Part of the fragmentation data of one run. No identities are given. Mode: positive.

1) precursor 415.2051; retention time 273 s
[91.0221 6 | 107.0561 12 | 117.0407 2 | 119.0575 100 | 120.0610 8 | 133.0397 3 | 135.0542 11]

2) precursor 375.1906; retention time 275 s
[154.9928 5 | 179.0319 6 | 195.0636 4 | 211.0600 21 | 212.0634 4 | 287.0972 3 | 302.1224 7 | 319.1254 12 | 320.1307 2 | 343.1626 53 | 344.1667 14 | 345.1627 3 | 358.1870 94 | 359.1903 21 | 360.1904 6 | 375.1904 100]

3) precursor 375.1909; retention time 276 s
[130.9748 8 | 148.9886 5 | 149.0728 3 | 154.9924 5 | 167.0000 2 | 179.0318 11 | 194.0584 3 | 195.0625 5 | 211.0604 18 | 212.0658 3 | 223.0300 3 | 287.0967 4 | 302.1209 8 | 319.1230 12 | 343.1633 78 | 344.1663 18 | 345.1637 5 | 358.1866 100 | 359.1913 26 | 360.1884 6 | 375.1903 92]

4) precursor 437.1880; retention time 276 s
[129.0771 5 | 130.9742 7 | 148.9873 6 | 152.0363 3 | 203.1675 4 | 303.1065 6 | 310.0587 3 | 397.1739 14 | 398.1763 4 | 415.1827 7 | 437.1873 100]

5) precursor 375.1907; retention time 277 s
[130.9751 6 | 148.9883 5 | 149.0720 3 | 150.9988 2 | 153.0132 2 | 154.9928 6 | 179.0318 9 | 194.0569 3 | 195.0638 6 | 211.0599 18 | 212.0647 3 | 287.0930 3 | 302.1211 6 | 315.1342 2 | 319.1255 13 | 343.1629 61 | 344.1664 16 | 345.1650 4 | 358.1874 95 | 359.1901 20 | 360.1866 7 | 375.1900 100]

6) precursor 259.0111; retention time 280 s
[82.9477 4 | 86.9447 6 | 98.9452 10 | 112.9623 14 | 116.9567 8 | 118.9756 4 | 130.9751 100 | 131.9786 4 | 148.9880 77 | 166.9568 6 | 166.9998 28 | 184.9663 10]

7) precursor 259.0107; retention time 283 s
[98.9451 14 | 112.9618 5 | 116.9573 3 | 130.9749 100 | 148.9876 44 | 166.9570 4 | 167.0007 21 | 184.9663 5 | 197.1085 5 | 223.0288 4]

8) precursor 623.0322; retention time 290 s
[125.9646 4 | 269.9232 4 | 287.9342 4 | 289.9309 7 | 290.9147 5 | 329.9473 4 | 331.9440 13 | 333.9391 5 | 351.9502 9 | 373.9561 5 | 393.9633 22 | 395.9588 4 | 413.9706 15 | 415.9654 14 | 455.9825 21 | 457.9773 7 | 475.9899 22 | 477.9850 38 | 540.0032 100 | 541.0068 9 | 558.0151 31 | 623.0314 82]

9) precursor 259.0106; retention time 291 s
[112.9625 20 | 130.9754 100 | 148.9873 65 | 166.9577 5 | 167.0012 23 | 168.9576 5 | 184.9680 13 | 185.0114 6 | 186.9635 5]

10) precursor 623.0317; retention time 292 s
[125.9640 5 | 269.9224 5 | 287.9344 4 | 289.9301 9 | 290.9146 5 | 331.9428 12 | 333.9390 4 | 351.9512 8 | 353.9458 5 | 373.9564 5 | 393.9633 24 | 395.9583 5 | 413.9711 16 | 415.9661 14 | 455.9818 20 | 457.9792 5 | 475.9896 24 | 477.9849 37 | 540.0041 100 | 541.0063 11 | 558.0153 32 | 623.0315 78]

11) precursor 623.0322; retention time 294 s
[269.9241 6 | 287.9344 6 | 289.9306 9 | 290.9149 6 | 291.9253 4 | 331.9438 13 | 333.9394 5 | 351.9505 9 | 353.9469 5 | 373.9562 6 | 393.9630 23 | 395.9595 5 | 413.9698 15 | 415.9666 13 | 455.9830 21 | 457.9784 6 | 475.9897 24 | 477.9853 41 | 540.0035 100 | 541.0071 9 | 558.0150 32 | 623.0317 82]

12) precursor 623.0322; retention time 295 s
[125.9648 5 | 269.9225 5 | 287.9352 5 | 289.9294 8 | 290.9143 5 | 291.9263 4 | 329.9489 5 | 331.9439 15 | 351.9505 10 | 353.9473 5 | 373.9569 5 | 393.9637 23 | 413.9714 15 | 415.9670 13 | 455.9820 19 | 457.9782 7 | 475.9898 24 | 477.9853 38 | 540.0039 100 | 541.0072 10 | 558.0146 31 | 623.0319 79]

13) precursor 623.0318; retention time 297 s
[269.9241 5 | 287.9360 5 | 289.9308 7 | 290.9158 5 | 329.9478 5 | 331.9430 14 | 333.9388 4 | 351.9506 10 | 353.9467 5 | 373.9562 5 | 393.9632 25 | 395.9578 4 | 413.9704 17 | 415.9663 13 | 455.9823 21 | 457.9779 7 | 475.9898 22 | 477.9855 39 | 540.0042 100 | 541.0056 8 | 558.0159 31 | 623.0318 85]

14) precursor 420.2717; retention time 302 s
[88.9727 9 | 95.0543 7 | 106.9883 12 | 112.9624 8 | 119.9829 23 | 121.9980 14 | 130.9754 52 | 148.9884 24 | 160.0195 10 | 161.0043 6 | 167.0012 16 | 179.0163 100 | 180.0188 13 | 181.0153 6 | 196.0439 25 | 211.1245 6 | 266.2334 10 | 299.2469 13 | 312.2408 37 | 313.2455 7 | 344.2175 14 | 351.9495 6]

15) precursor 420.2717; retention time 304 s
[82.9494 7 | 88.9736 12 | 106.9865 9 | 112.9617 21 | 119.9840 18 | 122.0000 10 | 130.9747 59 | 148.9870 43 | 160.0196 14 | 167.0008 19 | 178.0324 9 | 179.0157 100 | 181.0114 7 | 196.0428 21 | 211.1236 9 | 242.2305 11 | 266.2329 8 | 267.2349 6 | 299.2455 10 | 312.2408 39 | 313.2436 9 | 393.9660 8]

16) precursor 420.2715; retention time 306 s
[98.9443 20 | 112.9622 48 | 119.9825 14 | 130.9747 100 | 132.9721 13 | 134.9709 11 | 148.9870 94 | 150.0352 11 | 166.9998 25 | 179.0153 95 | 180.0199 9 | 196.0447 21 | 211.1230 15 | 312.2391 40 | 313.2432 11 | 331.9387 14 | 393.9599 10 | 415.9670 21]

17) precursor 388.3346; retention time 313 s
[70.0300 5 | 88.0433 4 | 109.0722 2 | 114.0624 9 | 130.9768 3 | 132.0756 74 | 133.0785 9 | 134.0803 3 | 150.0888 8 | 283.2495 100 | 284.2531 18 | 285.2576 3 | 388.3354 11]

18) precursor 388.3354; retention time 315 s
[88.0433 11 | 114.0605 12 | 130.9745 7 | 132.0763 73 | 133.0799 8 | 148.9881 8 | 150.0872 5 | 176.9833 6 | 283.2494 100 | 284.2540 21 | 388.3333 10]

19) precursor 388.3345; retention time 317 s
[70.0279 7 | 114.0637 13 | 130.9715 4 | 132.0752 88 | 133.0772 8 | 150.0880 9 | 167.0324 4 | 187.0914 4 | 207.0139 13 | 223.0455 14 | 224.0470 3 | 225.0267 42 | 227.0103 5 | 281.0378 6 | 282.0385 3 | 283.0229 6 | 283.2498 100 | 284.2545 20 | 299.0504 15 | 300.0516 5 | 388.3324 9]

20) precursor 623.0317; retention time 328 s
[269.9230 4 | 287.9346 5 | 289.9294 8 | 290.9143 6 | 329.9488 4 | 331.9430 14 | 333.9387 4 | 351.9509 10 | 353.9482 5 | 373.9578 6 | 393.9627 26 | 395.9590 6 | 413.9708 17 | 415.9666 14 | 455.9826 21 | 457.9789 8 | 475.9903 24 | 477.9855 40 | 540.0045 100 | 541.0063 10 | 558.0155 35 | 623.0316 85]

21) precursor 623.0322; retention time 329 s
[125.9641 4 | 269.9219 6 | 287.9354 5 | 289.9307 8 | 290.9144 5 | 329.9475 5 | 331.9444 12 | 333.9382 4 | 351.9500 9 | 373.9568 5 | 393.9637 23 | 395.9591 5 | 413.9705 16 | 415.9660 13 | 455.9832 21 | 457.9771 8 | 475.9896 25 | 477.9848 40 | 540.0038 100 | 541.0077 8 | 558.0145 34 | 623.0314 86]

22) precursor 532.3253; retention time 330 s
[102.0604 13 | 148.9880 4 | 311.2819 100 | 312.2870 34 | 313.2908 5 | 408.3362 12 | 532.3224 22]

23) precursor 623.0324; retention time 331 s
[269.9224 5 | 287.9347 5 | 289.9308 8 | 290.9152 5 | 291.9260 4 | 331.9434 13 | 333.9402 5 | 351.9516 9 | 353.9466 5 | 373.9561 5 | 393.9638 24 | 395.9617 5 | 413.9706 15 | 415.9648 13 | 455.9834 19 | 457.9797 6 | 475.9901 21 | 477.9856 40 | 540.0040 100 | 541.0067 9 | 558.0153 31 | 623.0317 76]

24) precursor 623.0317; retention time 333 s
[269.9228 5 | 287.9346 5 | 289.9309 8 | 290.9148 6 | 291.9260 5 | 329.9489 5 | 331.9432 14 | 351.9503 10 | 353.9479 5 | 373.9590 5 | 393.9640 23 | 395.9612 5 | 413.9713 16 | 415.9677 16 | 455.9828 21 | 457.9795 6 | 475.9900 24 | 477.9845 41 | 540.0037 100 | 541.0065 9 | 558.0150 31 | 623.0320 83]

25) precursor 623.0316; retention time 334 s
[269.9234 5 | 287.9362 6 | 289.9315 8 | 329.9475 5 | 331.9433 14 | 333.9390 5 | 351.9501 10 | 353.9452 6 | 371.9591 5 | 373.9564 5 | 393.9634 26 | 413.9715 17 | 415.9673 14 | 455.9824 22 | 457.9770 7 | 475.9891 23 | 477.9850 39 | 478.9850 5 | 540.0040 100 | 541.0065 9 | 558.0142 34 | 623.0316 88]

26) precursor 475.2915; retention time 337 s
[251.0321 100 | 252.0326 13 | 269.0414 5 | 307.0979 96 | 308.1021 27 | 309.1085 3 | 325.1066 3 | 363.1640 72 | 364.1665 19 | 365.1808 2 | 419.2279 5 | 420.2303 3 | 473.3441 4]

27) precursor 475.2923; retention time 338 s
[251.0319 95 | 252.0353 18 | 307.0977 100 | 308.1024 18 | 309.1039 3 | 325.1126 2 | 363.1630 75 | 364.1676 19 | 365.1686 2 | 419.2270 4]

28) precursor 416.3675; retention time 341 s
[88.0438 4 | 114.0625 10 | 132.0754 63 | 133.0793 7 | 150.0881 7 | 251.0325 4 | 311.2835 100 | 312.2876 19 | 313.2924 2 | 416.3687 18]

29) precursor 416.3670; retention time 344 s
[70.0302 2 | 88.0438 5 | 114.0621 12 | 132.0759 82 | 133.0771 4 | 134.0832 2 | 150.0872 9 | 311.2824 100 | 312.2870 16 | 416.3645 23]

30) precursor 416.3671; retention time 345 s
[88.0444 3 | 114.0628 12 | 132.0752 95 | 133.0830 4 | 150.0893 5 | 311.2834 100 | 312.2867 37 | 313.2865 4 | 416.3668 22]

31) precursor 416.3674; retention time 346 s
[88.0434 7 | 114.0616 7 | 132.0759 70 | 133.0783 6 | 150.0887 9 | 251.0315 3 | 311.2828 100 | 312.2852 27 | 313.2920 4 | 416.3659 23]

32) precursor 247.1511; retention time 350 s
[98.0289 5 | 120.0551 18 | 124.0593 100 | 148.0629 32 | 154.0493 29 | 189.0936 6]

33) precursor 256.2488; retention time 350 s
[69.0350 4 | 88.0440 10 | 100.0467 3 | 102.0609 11 | 116.0793 5 | 130.9760 5 | 144.1165 4 | 158.1292 4 | 172.1492 4 | 256.2487 100]

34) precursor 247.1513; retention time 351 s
[70.0301 10 | 120.0538 18 | 124.0590 100 | 125.0628 9 | 148.0631 34 | 149.0661 6 | 154.0490 21 | 165.0951 12]

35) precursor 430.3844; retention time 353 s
[84.0488 4 | 188.9957 3 | 311.2826 100 | 312.2856 27 | 313.2878 4 | 315.1075 4 | 427.2294 3 | 428.2397 6 | 430.3817 10]

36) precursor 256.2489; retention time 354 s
[83.0534 4 | 88.0418 6 | 102.0606 14 | 116.0800 5 | 130.0961 4 | 197.1092 3 | 256.2484 100]

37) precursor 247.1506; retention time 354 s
[70.0278 5 | 83.0262 7 | 98.0298 8 | 107.0322 5 | 120.0525 22 | 124.0603 100 | 148.0630 23 | 153.0405 6 | 154.0505 18 | 165.0933 5 | 172.0899 7]

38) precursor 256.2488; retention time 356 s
[74.0295 2 | 88.0430 11 | 92.0266 2 | 102.0606 12 | 116.0777 4 | 130.0957 2 | 131.0596 3 | 144.1143 4 | 172.1476 2 | 200.1805 2 | 256.2480 100]

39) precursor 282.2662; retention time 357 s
[69.0346 74 | 79.0211 34 | 81.0362 53 | 83.0524 100 | 86.0273 22 | 93.0384 82 | 95.0542 92 | 97.0343 64 | 97.0700 76 | 100.0458 56 | 107.0566 59 | 109.0717 39 | 111.0516 28 | 114.0629 41 | 121.0734 69 | 125.0687 33 | 135.0905 81 | 149.1074 51 | 240.2518 51 | 247.2261 28 | 265.2378 22 | 282.2667 27]

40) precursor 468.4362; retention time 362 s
[102.0629 16 | 310.2988 6 | 311.2825 78 | 312.2885 13 | 328.3094 15 | 368.3432 100 | 369.3483 33 | 370.3451 6 | 468.4363 52]

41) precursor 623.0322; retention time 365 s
[125.9646 6 | 269.9214 6 | 287.9346 6 | 289.9303 9 | 290.9148 6 | 291.9249 5 | 331.9428 16 | 351.9493 10 | 352.9341 5 | 353.9472 7 | 393.9635 27 | 395.9587 5 | 413.9698 16 | 415.9662 15 | 455.9823 21 | 457.9785 7 | 475.9898 26 | 477.9857 42 | 540.0039 100 | 541.0056 10 | 558.0152 38 | 623.0312 88]

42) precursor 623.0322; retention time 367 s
[125.9645 5 | 269.9229 6 | 287.9362 6 | 289.9304 9 | 290.9148 5 | 291.9262 5 | 329.9488 5 | 331.9431 14 | 351.9511 11 | 353.9469 5 | 373.9570 6 | 393.9627 27 | 413.9702 17 | 415.9664 14 | 455.9811 19 | 457.9779 7 | 475.9893 25 | 477.9857 41 | 540.0037 100 | 541.0092 9 | 558.0151 36 | 623.0313 79]

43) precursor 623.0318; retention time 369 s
[125.9650 4 | 269.9233 6 | 274.9194 5 | 289.9298 7 | 290.9174 5 | 311.9374 5 | 331.9430 13 | 351.9499 11 | 353.9471 6 | 373.9561 6 | 393.9636 27 | 395.9597 5 | 413.9704 15 | 415.9664 16 | 455.9821 21 | 457.9783 6 | 475.9895 25 | 477.9852 38 | 540.0043 100 | 541.0075 10 | 558.0148 33 | 623.0313 76]

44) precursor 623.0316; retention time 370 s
[125.9650 4 | 269.9232 5 | 287.9335 5 | 289.9311 8 | 290.9138 5 | 291.9252 5 | 329.9470 5 | 331.9437 14 | 351.9508 7 | 353.9457 6 | 373.9574 5 | 393.9633 24 | 413.9708 15 | 415.9651 14 | 455.9816 22 | 457.9796 7 | 475.9897 23 | 477.9846 41 | 540.0038 100 | 541.0068 8 | 558.0147 35 | 623.0314 90]

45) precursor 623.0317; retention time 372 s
[125.9648 6 | 269.9232 6 | 287.9348 5 | 289.9309 9 | 290.9153 5 | 331.9429 13 | 351.9522 9 | 353.9465 5 | 373.9566 5 | 391.9673 5 | 393.9630 26 | 395.9611 5 | 413.9707 16 | 415.9672 15 | 455.9833 22 | 457.9789 7 | 475.9899 25 | 477.9854 43 | 540.0045 100 | 541.0053 9 | 558.0153 38 | 623.0323 81]

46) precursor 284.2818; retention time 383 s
[88.0442 11 | 97.0335 2 | 102.0607 10 | 107.0561 3 | 116.0778 5 | 153.1046 2 | 158.1288 3 | 284.2816 100]

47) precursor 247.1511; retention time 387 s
[83.0265 9 | 107.0310 5 | 120.0531 11 | 124.0594 100 | 125.0638 5 | 148.0630 25 | 149.0594 3 | 154.0477 7 | 165.0911 8 | 189.0930 4]

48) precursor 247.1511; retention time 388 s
[98.0297 4 | 107.0315 7 | 120.0540 11 | 124.0594 100 | 125.0610 8 | 148.0611 29 | 153.0429 3 | 154.0521 4 | 165.0911 7 | 189.0948 3]

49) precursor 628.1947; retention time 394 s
[73.0121 9 | 167.0344 9 | 223.0461 47 | 224.0483 11 | 225.0266 26 | 266.9839 13 | 281.0376 14 | 284.9960 40 | 285.9981 13 | 299.0512 54 | 300.0485 19 | 301.0469 8 | 341.0097 6 | 355.0613 100 | 356.0613 37 | 357.0602 17 | 359.0190 19 | 360.0220 11 | 371.0913 12 | 429.0831 7 | 430.0801 6 | 625.0352 11]

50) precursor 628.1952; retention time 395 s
[167.0328 8 | 223.0457 50 | 224.0458 12 | 225.0252 35 | 226.0252 9 | 266.9843 11 | 281.0369 12 | 284.9953 46 | 286.0012 13 | 297.0670 8 | 299.0500 48 | 300.0487 20 | 341.0060 9 | 355.0613 100 | 356.0610 41 | 357.0589 26 | 359.0193 32 | 360.0196 11 | 371.0915 18 | 372.0931 9 | 429.0822 9 | 625.0376 13]

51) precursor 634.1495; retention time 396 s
[73.0126 7 | 223.0459 17 | 224.0441 15 | 225.0448 16 | 226.0282 8 | 227.0249 8 | 287.0035 9 | 287.9870 7 | 295.1347 6 | 299.0498 11 | 301.0520 7 | 329.2300 9 | 355.0598 10 | 356.0614 15 | 357.0602 27 | 358.0585 13 | 634.1497 100]

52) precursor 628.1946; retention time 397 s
[73.0122 8 | 91.0274 7 | 167.0335 8 | 223.0453 51 | 224.0456 10 | 225.0262 32 | 266.9835 18 | 281.0401 10 | 284.9958 45 | 285.9988 9 | 299.0507 47 | 300.0489 17 | 301.0453 8 | 341.0101 10 | 355.0615 100 | 356.0607 48 | 357.0602 21 | 359.0212 30 | 360.0215 7 | 371.0927 13 | 373.0739 9 | 625.0322 25]

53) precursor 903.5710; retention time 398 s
[188.0437 2 | 845.5264 3 | 846.5273 1 | 901.5638 2 | 903.5694 100]

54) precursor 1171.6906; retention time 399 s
[96.9965 9 | 127.0124 18 | 145.0251 39 | 163.0379 11 | 183.0438 14 | 201.0565 10 | 207.1922 9 | 225.2040 13 | 297.2276 8 | 299.2462 100 | 300.2499 23 | 317.2597 10 | 369.2556 88 | 370.2621 19 | 387.2673 34 | 388.2713 12 | 407.2727 8 | 425.2803 10 | 443.2947 13 | 523.4749 9 | 685.5215 14 | 1171.6798 8]

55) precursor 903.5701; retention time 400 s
[187.0381 3 | 323.0879 4 | 355.0667 3 | 845.5193 3 | 901.5493 3 | 903.5710 100]

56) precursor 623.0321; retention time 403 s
[269.9226 4 | 287.9350 4 | 289.9310 9 | 291.9268 5 | 331.9438 13 | 333.9394 5 | 351.9509 10 | 353.9459 5 | 373.9561 4 | 391.9702 4 | 393.9639 22 | 395.9602 5 | 413.9704 14 | 415.9667 14 | 455.9830 20 | 457.9798 6 | 475.9900 25 | 477.9853 38 | 540.0040 100 | 541.0068 9 | 558.0155 34 | 623.0317 94]

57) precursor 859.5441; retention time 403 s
[367.2374 1 | 387.2598 1 | 859.5428 100]

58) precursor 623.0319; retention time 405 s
[269.9236 5 | 287.9348 5 | 289.9300 8 | 290.9148 5 | 291.9268 5 | 329.9471 4 | 331.9443 11 | 351.9514 9 | 353.9459 5 | 373.9574 4 | 393.9633 26 | 395.9598 5 | 413.9702 14 | 415.9667 15 | 455.9833 20 | 457.9787 7 | 475.9904 23 | 477.9859 39 | 540.0038 100 | 541.0070 10 | 558.0158 33 | 623.0321 86]

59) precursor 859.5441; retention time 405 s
[859.5438 100]

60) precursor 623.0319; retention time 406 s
[269.9232 4 | 289.9309 7 | 290.9152 5 | 291.9270 5 | 329.9482 5 | 331.9431 13 | 333.9389 5 | 351.9507 8 | 353.9466 4 | 373.9571 4 | 393.9636 24 | 395.9607 4 | 413.9703 14 | 415.9651 15 | 455.9824 19 | 457.9781 6 | 475.9891 23 | 477.9854 41 | 540.0043 100 | 541.0074 8 | 558.0151 34 | 623.0317 91]

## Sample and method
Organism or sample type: Micrococcus sp.
Mass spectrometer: impact HD
Preparation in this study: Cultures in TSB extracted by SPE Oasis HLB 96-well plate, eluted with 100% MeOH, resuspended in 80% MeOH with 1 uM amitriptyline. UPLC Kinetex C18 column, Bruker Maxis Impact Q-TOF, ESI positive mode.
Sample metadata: extract: SPE HLB, 100% MeOH elution; material: culture extract of skin isolate; setting: human skin isolate; medium: TSB
Dataset: Human Skin Microbiome Isolates
